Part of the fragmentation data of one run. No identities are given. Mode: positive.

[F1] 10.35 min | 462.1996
strong (>30%): 343.170 344.170 355.127 370.156 386.188 412.168 430.177 431.185 444.195 462.201

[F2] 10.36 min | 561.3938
strong (>30%): 561.395
medium (5-30%): 213.106 333.217 345.059 354.877 368.181 385.228 407.705 499.601 503.403

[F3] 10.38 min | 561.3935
strong (>30%): 561.399
medium (5-30%): 279.159 365.768 417.903 497.326
weak (<5%): 259.164 299.998 347.214 373.235 410.938

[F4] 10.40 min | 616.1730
strong (>30%): 557.162 616.176
medium (5-30%): 327.231 498.157 555.158 556.187 558.166 559.167 614.183
weak (<5%): 560.161

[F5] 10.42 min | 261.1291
strong (>30%): 261.132
medium (5-30%): 104.021 129.928 135.068 140.915 164.947 175.910 219.213 220.972 226.123

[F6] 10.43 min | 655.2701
strong (>30%): 616.175 617.184 655.268
medium (5-30%): 327.223 337.103 555.169 557.159 558.169 614.175 653.421

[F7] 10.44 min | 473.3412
strong (>30%): 473.344
medium (5-30%): 198.003 251.986 327.218 381.128
weak (<5%): 165.126 226.174 426.987 436.523 471.251

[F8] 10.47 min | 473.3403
strong (>30%): 473.341
medium (5-30%): 119.970 156.137 173.077 187.103 270.977 356.863 409.121 416.143 426.059

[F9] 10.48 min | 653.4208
strong (>30%): 327.229 616.179 653.422
medium (5-30%): 261.147 346.264 544.955 612.954 614.173 617.176 651.425

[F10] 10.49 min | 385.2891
strong (>30%): 385.292
medium (5-30%): 172.115 234.955 287.045 305.250 318.059 327.231 345.066 348.286 349.291

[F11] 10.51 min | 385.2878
strong (>30%): 327.227 348.284 385.290
medium (5-30%): 231.000 234.087 313.156 315.230 337.200 351.697 361.023

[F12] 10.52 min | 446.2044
strong (>30%): 446.208
medium (5-30%): 196.114 263.982 302.133 306.050 312.128 344.174 357.145 386.376 431.183

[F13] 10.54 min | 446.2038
strong (>30%): 446.204
medium (5-30%): 213.103 237.101 272.127 329.151 330.160 356.901 372.171 414.182 418.213

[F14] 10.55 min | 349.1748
strong (>30%): 349.176
medium (5-30%): 150.973 171.121 206.147 256.932 267.066 306.984 314.968 317.137 347.258

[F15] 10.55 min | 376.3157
strong (>30%): 376.319
medium (5-30%): 113.870 129.070 149.026 228.996 262.081 314.213 318.130 335.091 356.234

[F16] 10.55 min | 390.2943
strong (>30%): 390.297
medium (5-30%): 137.053 248.068 267.932 316.939 340.902 347.266 361.037 374.155 380.433

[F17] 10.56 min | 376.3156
strong (>30%): 376.318
medium (5-30%): 355.222
weak (<5%): 175.109 247.940 309.031 312.079 321.059 328.948 337.209 359.941

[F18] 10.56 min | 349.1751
strong (>30%): 347.255 349.178
medium (5-30%): 180.999 192.936 198.995 262.929 280.081 318.994 343.947 347.199

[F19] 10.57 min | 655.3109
strong (>30%): 349.175 557.162 616.177 617.177 655.315
medium (5-30%): 313.120 327.230 350.174 543.186 618.169

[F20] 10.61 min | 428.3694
strong (>30%): 428.370
medium (5-30%): 185.168 311.291 337.811 344.878 369.302 376.109 386.033 388.043 410.357

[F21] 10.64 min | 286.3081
strong (>30%): 286.309
medium (5-30%): 107.082 135.004 161.136 171.989 185.135 203.144 243.165 269.222 284.331

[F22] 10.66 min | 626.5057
strong (>30%): 327.229
medium (5-30%): 322.271 323.274 325.214 326.213 328.232 329.237
weak (<5%): 324.279 326.158

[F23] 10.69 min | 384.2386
strong (>30%): 308.226 323.275 324.219 326.238 338.235 344.243 356.247 362.262 384.240
medium (5-30%): 332.252

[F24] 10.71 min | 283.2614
strong (>30%): 283.263
medium (5-30%): 105.069 119.087 137.966 159.076 168.099 200.075 240.263 246.235 253.115

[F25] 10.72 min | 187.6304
strong (>30%): 97.991 100.933 116.950 128.960 129.957 134.093 145.927 149.119 166.110 180.170

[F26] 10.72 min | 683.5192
strong (>30%): 338.237 356.246 384.242 683.525
medium (5-30%): 326.238 339.242 357.254 385.243 386.243 637.516

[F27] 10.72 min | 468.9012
strong (>30%): 319.263 468.904
medium (5-30%): 282.277 308.224 319.770 326.235 328.266 338.236 356.245 357.256

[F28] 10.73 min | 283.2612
strong (>30%): 283.264
medium (5-30%): 145.066 163.150 175.067 201.121 211.173 236.086 239.178 241.158 256.213

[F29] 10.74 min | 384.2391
strong (>30%): 326.233 338.240 384.241
medium (5-30%): 322.203 322.268 323.276 327.234 344.247 356.246 362.264

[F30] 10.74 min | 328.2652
strong (>30%): 123.121 250.065 264.077 284.948 287.318 289.146 307.165 315.163 319.097 320.734

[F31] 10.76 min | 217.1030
strong (>30%): 217.105
medium (5-30%): 101.941 117.069 144.970 174.990 177.100 183.088 200.010 208.138 215.215

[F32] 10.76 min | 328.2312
strong (>30%): 328.232
medium (5-30%): 95.086 171.110 193.154 249.009 251.225 292.227 296.081 307.867 326.217

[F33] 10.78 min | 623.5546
strong (>30%): 322.272 622.028
medium (5-30%): 323.274 327.230 540.005
weak (<5%): 393.968 558.015

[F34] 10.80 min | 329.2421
strong (>30%): 327.228 329.243
medium (5-30%): 147.118 196.912 252.056 257.073 278.133 287.308 300.222 310.085

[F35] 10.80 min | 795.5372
strong (>30%): 795.545
medium (5-30%): 166.023 205.206 253.128 359.983 432.934 496.577 672.114 730.160 793.527

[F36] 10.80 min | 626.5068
strong (>30%): 322.273 327.227 328.232 329.243
medium (5-30%): 323.277 325.211 326.214 565.159 623.040 624.029

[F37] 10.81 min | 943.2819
strong (>30%): 322.272
medium (5-30%): 226.953 323.276 366.137 497.184 580.817 628.182 644.010 722.260 880.068

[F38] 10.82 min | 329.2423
strong (>30%): 327.226 329.247
medium (5-30%): 107.966 113.092 158.933 229.047 250.063 250.107 251.128 271.242

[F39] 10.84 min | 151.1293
strong (>30%): 134.096 135.104
medium (5-30%): 120.080 136.106 151.130

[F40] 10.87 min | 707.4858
strong (>30%): 707.491
medium (5-30%): 184.072 191.102 308.307 310.849 369.163 374.205 407.383 635.919 703.562

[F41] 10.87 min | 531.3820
strong (>30%): 531.385
medium (5-30%): 147.903 171.103 256.967 263.892 304.058 376.316 427.033 431.164 487.197

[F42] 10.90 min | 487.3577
strong (>30%): 487.358
medium (5-30%): 154.944 352.993 394.872 419.837 420.025 432.524 445.348 462.813 476.524

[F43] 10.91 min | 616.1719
strong (>30%): 557.165 558.163 616.177
medium (5-30%): 417.288 544.163 555.161 559.169 614.179
weak (<5%): 173.129 416.980

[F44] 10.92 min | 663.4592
strong (>30%): 663.463
medium (5-30%): 93.041 321.183 327.227 361.171 365.140 508.987 556.782 634.159
weak (<5%): 296.866

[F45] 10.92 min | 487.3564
strong (>30%): 487.357
medium (5-30%): 98.062 186.011 249.110 291.177 313.203 362.123 381.140 445.346 467.023

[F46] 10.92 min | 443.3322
strong (>30%): 443.334
medium (5-30%): 107.088 147.117 209.141 364.133 364.190 374.317 399.063 426.330 441.206

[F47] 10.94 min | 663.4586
strong (>30%): 663.466
medium (5-30%): 173.087 220.937 267.138 329.240 365.135 403.900 530.139 588.218 625.046

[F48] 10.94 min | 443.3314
strong (>30%): 443.333
medium (5-30%): 107.966 160.972 211.152 221.162 363.715 401.034 404.260 424.897 426.314

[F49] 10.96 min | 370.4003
strong (>30%): 370.402
medium (5-30%): 175.148 202.213 230.248 247.934 327.229 328.231 334.385 353.401 360.005

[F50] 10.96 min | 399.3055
strong (>30%): 399.306
medium (5-30%): 212.085 257.076 282.280 283.280 294.966 318.008 333.839 368.995 387.202

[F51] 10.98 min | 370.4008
strong (>30%): 370.404
medium (5-30%): 202.215 203.206 220.092 230.246 327.227 329.245 337.032 349.744 368.388

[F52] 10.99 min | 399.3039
strong (>30%): 399.309
medium (5-30%): 136.932 217.155 238.053 242.911 248.203 294.159 341.210 354.903 379.014

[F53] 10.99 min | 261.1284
strong (>30%): 261.130
medium (5-30%): 140.963 178.975 204.141 217.143 219.956 222.193 228.178 230.121 256.910

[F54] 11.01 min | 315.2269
strong (>30%): 315.228
medium (5-30%): 123.119 132.882 157.009 194.906 199.080 227.241 273.930 285.150 313.215

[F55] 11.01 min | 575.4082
strong (>30%): 575.410
medium (5-30%): 173.126 214.051 261.112 329.248 369.737 399.938 421.143 443.475 503.327

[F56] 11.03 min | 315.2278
strong (>30%): 315.229
medium (5-30%): 105.071 191.926 233.920 241.081 263.104 266.114 275.887 283.211 306.859

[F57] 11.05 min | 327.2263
strong (>30%): 327.228
medium (5-30%): 125.132 163.138 257.073 280.074 286.309 296.084 298.934 325.216 325.366

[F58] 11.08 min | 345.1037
strong (>30%): 156.137 345.106
medium (5-30%): 163.076 221.055 223.798 234.157 253.197 258.869 304.881 343.272

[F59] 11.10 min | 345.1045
strong (>30%): 345.105
medium (5-30%): 156.137 285.227
weak (<5%): 160.122 163.069 255.079 257.235 286.142 323.241 343.320

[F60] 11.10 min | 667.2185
strong (>30%): 345.106
medium (5-30%): 156.138 346.109 347.104 348.105

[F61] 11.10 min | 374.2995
strong (>30%): 374.302
medium (5-30%): 166.074 180.020 288.912 304.930 317.240 327.711 331.200 349.145 353.693

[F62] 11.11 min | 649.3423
strong (>30%): 156.137 345.106 346.108
medium (5-30%): 146.992 327.227 329.179 329.246 347.097 521.804 627.162

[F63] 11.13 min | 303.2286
strong (>30%): 303.230
medium (5-30%): 105.067 135.116 147.118 159.116 161.129 175.148 179.103 181.121 189.165

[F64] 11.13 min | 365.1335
strong (>30%): 327.232 365.135
medium (5-30%): 126.062 148.014 151.105 211.071 223.881 244.953 325.209 338.920

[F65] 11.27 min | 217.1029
strong (>30%): 217.105
medium (5-30%): 151.056 155.081 161.960 173.088 174.859 175.955 181.031 184.129 199.032

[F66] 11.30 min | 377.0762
strong (>30%): 377.078
medium (5-30%): 374.303 375.303
weak (<5%): 100.989 156.137 212.891 278.146 337.756 351.171 375.200

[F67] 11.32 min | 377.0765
strong (>30%): 377.079
medium (5-30%): 374.304 375.303
weak (<5%): 105.073 180.036 188.976 314.206 335.193 337.280 340.997

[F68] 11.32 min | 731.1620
strong (>30%): 377.078
medium (5-30%): 184.071 374.300 375.301 378.080 379.073
weak (<5%): 156.138 417.280 589.543

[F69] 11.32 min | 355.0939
strong (>30%): 156.137
medium (5-30%): 134.998 157.144 184.083 226.905 261.215 293.191 302.063 336.302 355.095

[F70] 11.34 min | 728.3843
strong (>30%): 377.076
medium (5-30%): 266.267 308.289 374.299 375.304 378.080 417.271 473.159 587.267 726.534

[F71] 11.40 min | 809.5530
strong (>30%): 184.071 809.554
medium (5-30%): 146.982 262.929 378.948 706.705 730.326 771.205 787.104 795.636

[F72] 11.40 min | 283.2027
strong (>30%): 145.954 165.979 169.060 171.078 173.129 200.202 213.121 230.112 252.131 267.174

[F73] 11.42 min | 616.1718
strong (>30%): 557.163 616.177
medium (5-30%): 160.921 498.150 555.174 556.170 558.161 559.165 602.162 614.179

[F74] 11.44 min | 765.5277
strong (>30%): 765.535
medium (5-30%): 152.103 172.115 262.916 427.316 429.252 429.298 519.507 653.840 666.270

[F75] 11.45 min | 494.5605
strong (>30%): 494.565
medium (5-30%): 141.014 149.106 172.112 230.991 242.283 268.304 448.851 449.859 454.922

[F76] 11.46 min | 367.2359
strong (>30%): 367.240
medium (5-30%): 111.042 116.053 156.139 158.928 180.937 309.228 327.232 329.243 365.267

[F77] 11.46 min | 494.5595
strong (>30%): 494.562
medium (5-30%): 150.123 265.180 372.121 405.197 435.755 442.750 443.030 445.127 457.234

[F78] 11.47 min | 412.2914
strong (>30%): 376.314 377.319 412.297
medium (5-30%): 176.936 259.013 286.176 378.320 391.254 392.708 395.398

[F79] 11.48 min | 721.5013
strong (>30%): 721.508
medium (5-30%): 104.111 184.076 365.134 368.246 376.329 412.296 689.740 698.986 717.571

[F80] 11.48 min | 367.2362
strong (>30%): 367.238
medium (5-30%): 156.137 327.229 365.132
weak (<5%): 108.079 117.964 244.847 265.277 284.854 336.696

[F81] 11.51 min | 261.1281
strong (>30%): 261.130
medium (5-30%): 95.084 147.161 168.977 189.868 200.940 223.108 227.127 241.124 259.279

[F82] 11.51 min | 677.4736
strong (>30%): 677.480
medium (5-30%): 173.134 202.996 283.204 289.180 348.275 374.299 519.226 675.327 675.475

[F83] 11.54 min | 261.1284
strong (>30%): 261.130
medium (5-30%): 149.014 187.125 199.965 203.144 207.943 218.159 219.036 222.184 229.117

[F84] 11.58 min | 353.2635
strong (>30%): 353.267
medium (5-30%): 158.965 169.161 175.995 252.166 280.272 293.185 312.205 318.244 335.293

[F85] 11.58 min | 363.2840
strong (>30%): 363.288
medium (5-30%): 135.004 185.078 248.906 264.263 302.184 335.335 336.064 350.086 361.230

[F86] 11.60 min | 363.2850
strong (>30%): 363.288
medium (5-30%): 105.071 253.055 313.197 319.125 323.692 334.093 344.734 347.262 361.267

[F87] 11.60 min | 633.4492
strong (>30%): 633.454
medium (5-30%): 304.258 318.222 337.112 337.229 340.053 353.272 408.320 566.915 573.168

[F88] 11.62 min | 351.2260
strong (>30%): 351.225
medium (5-30%): 99.066 192.980 215.063 274.233 310.944 313.310 326.696 335.290 349.184

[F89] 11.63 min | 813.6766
strong (>30%): 184.073 813.674
medium (5-30%): 104.109 125.001 185.082 316.057 349.234 373.210 402.174 496.377

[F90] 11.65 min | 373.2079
strong (>30%): 373.210
medium (5-30%): 128.061 159.114 201.126 223.113 255.200 298.737 327.960 339.063 340.163

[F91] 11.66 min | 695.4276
strong (>30%): 367.193
medium (5-30%): 158.963 337.105 368.203 381.287 385.201 495.194 626.175 692.345 693.461

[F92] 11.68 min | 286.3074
strong (>30%): 286.310
medium (5-30%): 169.096 175.113 183.123 197.131 197.152 217.102 243.178 268.300 269.227

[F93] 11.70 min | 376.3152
strong (>30%): 376.319
medium (5-30%): 192.911 216.109 323.080 323.717 327.237 366.678 367.040 374.174 374.221

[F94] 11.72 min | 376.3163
strong (>30%): 376.319
medium (5-30%): 168.946 274.032 311.185
weak (<5%): 105.063 172.114 191.970 249.085 333.207 374.298

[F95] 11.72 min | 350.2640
strong (>30%): 309.218
medium (5-30%): 124.998 147.118 188.118 230.892 310.220 317.284 327.233 328.678 333.240

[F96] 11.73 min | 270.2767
strong (>30%): 270.279
medium (5-30%): 143.088 149.055 183.123 185.086 204.889 228.231 230.946 246.157 268.298

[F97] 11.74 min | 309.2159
strong (>30%): 309.220
medium (5-30%): 124.996 152.049 176.923 180.100 184.940 199.979 201.025 268.203 280.181

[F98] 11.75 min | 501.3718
strong (>30%): 501.375
medium (5-30%): 119.087 217.040 218.141 254.072 254.196 368.892 447.701 498.191 499.201

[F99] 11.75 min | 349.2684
strong (>30%): 309.217 310.222
medium (5-30%): 155.077 187.144 302.056 307.204 327.196 327.228 347.346 349.272

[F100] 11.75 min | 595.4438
strong (>30%): 309.218 310.221 327.230
medium (5-30%): 97.121 196.999 249.225 307.204 417.313 579.509 595.452

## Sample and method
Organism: Fusobacterium nucleatum
Acquired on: maXis
Run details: material: biofilm extract
Project: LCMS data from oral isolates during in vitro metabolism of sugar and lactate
